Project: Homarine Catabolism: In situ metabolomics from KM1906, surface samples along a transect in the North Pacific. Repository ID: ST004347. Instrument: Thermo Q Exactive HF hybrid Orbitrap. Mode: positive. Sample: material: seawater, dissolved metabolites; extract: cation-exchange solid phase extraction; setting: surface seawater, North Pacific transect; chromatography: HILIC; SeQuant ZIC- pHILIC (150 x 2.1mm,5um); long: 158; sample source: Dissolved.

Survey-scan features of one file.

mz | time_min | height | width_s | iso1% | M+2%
388.254 | 1.86 | 1.7e5 | 9 | 26 | -
152.128 | 1.87 | 2.3e5 | 6 | - | -
159.113 | 1.87 | 1.7e5 | 5 | - | -
134.090 | 1.87 | 1.1e5 | 11 | - | -
165.113 | 1.89 | 2.5e5 | 6 | - | -
182.139 | 1.89 | 1.4e5 | 5 | - | -
172.076 | 1.89 | 1.1e5 | 8 | - | -
344.228 | 1.91 | 2.5e5 | 8 | 20 | -
128.107 | 1.91 | 2.0e5 | 20 | - | -
347.243 | 1.91 | 1.6e5 | 10 | - | -
152.107 | 1.91 | 1.5e5 | 13 | - | -
195.092 | 1.91 | 1.3e5 | 12 | - | -
156.081 | 1.91 | 1.2e5 | 9 | - | -
125.036 | 1.92 | 1.9e5 | 5 | - | -
115.076 | 1.92 | 1.3e5 | 8 | - | -
345.168 | 1.92 | 9.3e4 | 9 | - | -
166.086 | 1.94 | 2.3e6 | 7 | 10 | -
162.091 | 1.94 | 1.8e5 | 11 | 10 | -
144.081 | 1.94 | 1.6e5 | 9 | - | -
198.149 | 1.94 | 1.5e5 | 17 | - | -
125.060 | 1.94 | 9.5e4 | 7 | - | -
131.118 | 1.95 | 4.8e5 | 21 | - | -
112.062 | 1.95 | 2.2e5 | 11 | - | -
154.086 | 1.95 | 1.4e5 | 9 | - | -
168.102 | 1.95 | 1.2e5 | 9 | - | -
220.097 | 1.95 | 1.2e5 | 7 | - | -
283.175 | 1.95 | 9.5e4 | 7 | - | -
300.202 | 1.97 | 2.4e5 | 7 | - | -
126.091 | 1.97 | 2.2e5 | 10 | - | -
179.128 | 1.97 | 1.4e5 | 9 | - | -
125.096 | 1.97 | 1.1e5 | 13 | - | -
196.155 | 1.97 | 9.5e4 | 6 | - | -
143.107 | 1.98 | 2.3e5 | 7 | - | -
226.180 | 2.00 | 9.9e5 | 7 | 13 | -
289.248 | 2.00 | 5.5e5 | 7 | 16 | -
167.107 | 2.00 | 4.2e5 | 10 | 10 | -
248.186 | 2.00 | 3.0e5 | 10 | 13 | -
185.117 | 2.00 | 2.2e5 | 11 | - | -
130.065 | 2.00 | 2.2e5 | 8 | 11 | -
148.076 | 2.00 | 2.1e5 | 8 | - | -
151.091 | 2.00 | 1.3e5 | 7 | - | -
244.191 | 2.01 | 8.5e5 | 7 | 14 | -
239.149 | 2.03 | 3.6e5 | 6 | 11 | -
256.175 | 2.03 | 1.7e5 | 7 | - | -
207.092 | 2.03 | 1.5e5 | 12 | - | -
190.050 | 2.04 | 8.9e5 | 7 | 12 | -
138.091 | 2.04 | 4.5e5 | 19 | 8 | -
172.039 | 2.04 | 1.7e5 | 5 | - | -
183.055 | 2.04 | 9.7e4 | 12 | - | -
100.076 | 2.06 | 2.7e6 | 6 | 5 | -
324.077 | 2.06 | 1.3e5 | 56 | - | -
250.086 | 2.08 | 3.6e5 | 9 | 17 | -
152.128 | 2.09 | 9.0e5 | 6 | 8 | -
135.102 | 2.09 | 6.8e5 | 6 | - | -
117.091 | 2.09 | 2.9e5 | 6 | - | -
112.076 | 2.09 | 2.5e5 | 21 | - | -
117.103 | 2.09 | 1.4e5 | 6 | - | -
289.122 | 2.11 | 9.8e4 | 6 | - | -
114.092 | 2.12 | 2.2e7 | 6 | 6 | -
302.196 | 2.12 | 2.4e5 | 7 | 22 | -
155.118 | 2.12 | 2.2e5 | 7 | - | -
211.144 | 2.12 | 1.9e5 | 8 | - | -
103.087 | 2.12 | 1.5e5 | 6 | - | -
160.076 | 2.12 | 1.3e5 | 8 | - | -
244.985 | 2.12 | 1.3e5 | 8 | - | -
219.057 | 2.12 | 1.2e5 | 6 | - | -
195.123 | 2.14 | 1.1e6 | 6 | 8 | -
124.076 | 2.14 | 5.2e5 | 11 | 8 | -
157.076 | 2.14 | 4.6e5 | 9 | 11 | -
212.149 | 2.14 | 2.4e5 | 6 | - | -
134.060 | 2.14 | 1.4e5 | 5 | - | -
268.061 | 2.14 | 1.2e5 | 8 | - | -
286.012 | 2.14 | 1.1e5 | 7 | - | -
212.164 | 2.15 | 2.7e5 | 7 | 15 | -
230.175 | 2.15 | 2.3e5 | 6 | - | -
275.233 | 2.15 | 1.6e5 | 5 | - | -
341.104 | 2.17 | 5.6e5 | 304 | - | -
181.076 | 2.17 | 2.4e5 | 10 | - | -
200.165 | 2.17 | 2.0e5 | 13 | 11 | -
135.097 | 2.18 | 4.4e5 | 7 | 10 | -
131.061 | 2.20 | 3.7e5 | 5 | - | -
182.154 | 2.20 | 2.0e5 | 8 | - | -
138.055 | 2.20 | 1.1e5 | 7 | - | -
146.060 | 2.21 | 1.6e6 | 5 | 9 | -
202.180 | 2.21 | 4.3e5 | 7 | 14 | -
172.076 | 2.21 | 2.2e5 | 5 | - | -
154.050 | 2.21 | 1.6e5 | 7 | - | -
110.060 | 2.23 | 1.2e6 | 6 | 7 | -
224.071 | 2.23 | 1.0e6 | 5 | 12 | -
227.175 | 2.23 | 4.9e5 | 6 | 13 | -
239.082 | 2.23 | 4.4e5 | 6 | 14 | -
168.102 | 2.23 | 2.9e5 | 6 | - | -
158.118 | 2.23 | 2.3e5 | 12 | 11 | -
251.082 | 2.23 | 2.0e5 | 6 | - | -
171.055 | 2.23 | 1.8e5 | 14 | - | -
155.107 | 2.23 | 1.7e5 | 6 | - | -
206.081 | 2.23 | 1.6e5 | 4 | - | -
169.102 | 2.23 | 1.5e5 | 4 | - | -
170.118 | 2.23 | 1.4e5 | 27 | - | -
188.128 | 2.23 | 1.4e5 | 6 | - | -
241.059 | 2.23 | 1.2e5 | 55 | - | -
99.045 | 2.23 | 1.1e5 | 5 | - | -
174.055 | 2.24 | 1.9e7 | 4 | 11 | -
151.097 | 2.24 | 2.1e6 | 4 | 6 | 2
239.139 | 2.24 | 1.4e6 | 5 | 14 | -
200.071 | 2.24 | 1.4e6 | 4 | 13 | -
168.123 | 2.24 | 1.2e6 | 4 | - | -
284.197 | 2.24 | 9.5e5 | 4 | 13 | -
214.050 | 2.24 | 8.7e5 | 4 | 14 | -
188.071 | 2.24 | 8.1e5 | 5 | 16 | -
88.040 | 2.24 | 6.8e5 | 4 | - | -
226.050 | 2.24 | 4.5e5 | 5 | 15 | -
223.971 | 2.24 | 4.2e5 | 5 | 7 | 83
198.149 | 2.24 | 3.8e5 | 4 | - | -
173.071 | 2.24 | 3.4e5 | 34 | - | -
198.055 | 2.24 | 3.3e5 | 5 | 11 | -
98.061 | 2.24 | 3.0e5 | 5 | - | -
223.087 | 2.24 | 3.0e5 | 8 | 22 | -
202.086 | 2.24 | 2.8e5 | 4 | - | -
216.160 | 2.24 | 2.3e5 | 4 | - | -
225.066 | 2.24 | 2.1e5 | 5 | - | -
156.102 | 2.24 | 1.8e5 | 5 | - | -
184.133 | 2.24 | 1.8e5 | 5 | - | -
89.060 | 2.24 | 1.8e5 | 4 | - | -
261.217 | 2.24 | 1.6e5 | 4 | - | -
161.071 | 2.24 | 1.5e5 | 6 | - | -
213.066 | 2.24 | 1.5e5 | 5 | - | -
195.134 | 2.24 | 1.1e5 | 3 | - | -
196.154 | 2.24 | 1.1e5 | 4 | - | -
266.081 | 2.24 | 1.1e5 | 13 | - | -
169.086 | 2.24 | 1.0e5 | 5 | - | -
216.066 | 2.24 | 1.0e5 | 4 | - | -
172.097 | 2.24 | 9.4e4 | 10 | - | -
247.167 | 2.26 | 4.7e6 | 5 | 12 | -
124.087 | 2.26 | 2.6e6 | 6 | 6 | -
150.076 | 2.26 | 5.3e5 | 4 | - | -
197.071 | 2.26 | 3.7e5 | 22 | 15 | -
201.066 | 2.26 | 2.8e5 | 5 | - | -
144.102 | 2.26 | 2.2e5 | 6 | - | -
261.121 | 2.26 | 1.5e5 | 5 | - | -
186.113 | 2.26 | 1.4e5 | 6 | - | -
152.071 | 2.26 | 1.3e5 | 9 | - | -
98.072 | 2.26 | 1.3e5 | 50 | - | -
206.140 | 2.26 | 1.2e5 | 5 | - | -
202.144 | 2.26 | 1.0e5 | 6 | - | -
89.108 | 2.27 | 2.8e5 | 55 | - | -
189.066 | 2.27 | 1.1e5 | 15 | - | -
125.071 | 2.29 | 4.4e5 | 17 | 8 | -
119.061 | 2.31 | 6.1e5 | 11 | 7 | -
131.118 | 2.31 | 4.1e5 | 17 | - | -
118.087 | 2.32 | 7.0e5 | 230 | - | -
122.024 | 2.34 | 1.9e5 | 20 | - | -
225.207 | 2.34 | 1.4e5 | 36 | - | -
140.034 | 2.35 | 1.1e6 | 19 | - | -
128.954 | 2.38 | 3.6e5 | 34 | - | -
131.118 | 2.40 | 3.8e5 | 79 | - | -
62.982 | 2.46 | 1.0e5 | 40 | - | -
141.113 | 2.48 | 9.9e4 | 141 | - | -
89.071 | 2.49 | 2.6e5 | 18 | - | -
314.185 | 2.49 | 2.0e5 | 43 | - | -
359.243 | 2.49 | 1.9e5 | 45 | 40 | 14
187.050 | 2.49 | 1.2e5 | 37 | 12 | -
147.055 | 2.51 | 1.1e6 | 37 | 9 | -
144.982 | 2.51 | 2.7e5 | 84 | - | -
146.060 | 2.58 | 6.9e5 | 21 | 10 | -
138.055 | 2.63 | 1.8e5 | 40 | - | -
97.040 | 2.73 | 4.7e5 | 19 | 5 | 4
96.045 | 2.74 | 2.6e6 | 21 | 6 | 1
130.086 | 2.81 | 1.8e5 | 33 | - | -
112.062 | 2.87 | 2.2e5 | 12 | - | -
95.061 | 2.87 | 1.5e5 | 363 | - | -
80.050 | 2.87 | 1.2e5 | 231 | - | -
75.100 | 2.89 | 1.9e5 | 28 | - | -
83.061 | 2.90 | 3.7e6 | 706 | 5 | -
97.076 | 2.90 | 1.1e5 | 318 | - | -
100.076 | 2.93 | 3.0e5 | 23 | - | -
175.039 | 2.93 | 2.3e5 | 25 | 7 | -
81.045 | 3.00 | 1.0e5 | 585 | - | -
89.108 | 3.03 | 2.0e5 | 13 | - | -
138.055 | 3.23 | 1.2e5 | 76 | - | -
125.071 | 3.32 | 2.0e5 | 47 | - | -
128.954 | 3.40 | 2.2e5 | 25 | - | -
120.056 | 3.44 | 2.7e5 | 32 | 8 | -
297.050 | 3.44 | 1.3e5 | 317 | - | -
87.092 | 3.45 | 3.7e5 | 152 | 5 | -
182.165 | 3.45 | 1.5e5 | 375 | - | -
140.034 | 3.47 | 2.6e5 | 20 | 8 | -
122.024 | 3.47 | 1.8e5 | 20 | - | -
75.100 | 3.55 | 1.8e5 | 22 | - | -
75.056 | 3.59 | 1.4e5 | 26 | - | -
173.071 | 3.67 | 1.2e5 | 32 | - | -
116.071 | 3.72 | 7.4e5 | 26 | - | -
100.076 | 3.77 | 2.2e5 | 11 | - | -
110.060 | 3.77 | 1.5e5 | 10 | - | -
161.005 | 3.81 | 9.5e4 | 22 | - | -
97.040 | 3.84 | 2.2e5 | 18 | - | -
110.060 | 3.91 | 1.5e5 | 20 | - | -
124.039 | 3.92 | 6.5e6 | 35 | 7 | -
338.342 | 3.92 | 6.1e5 | 860 | - | -
75.100 | 3.92 | 1.9e5 | 22 | - | -
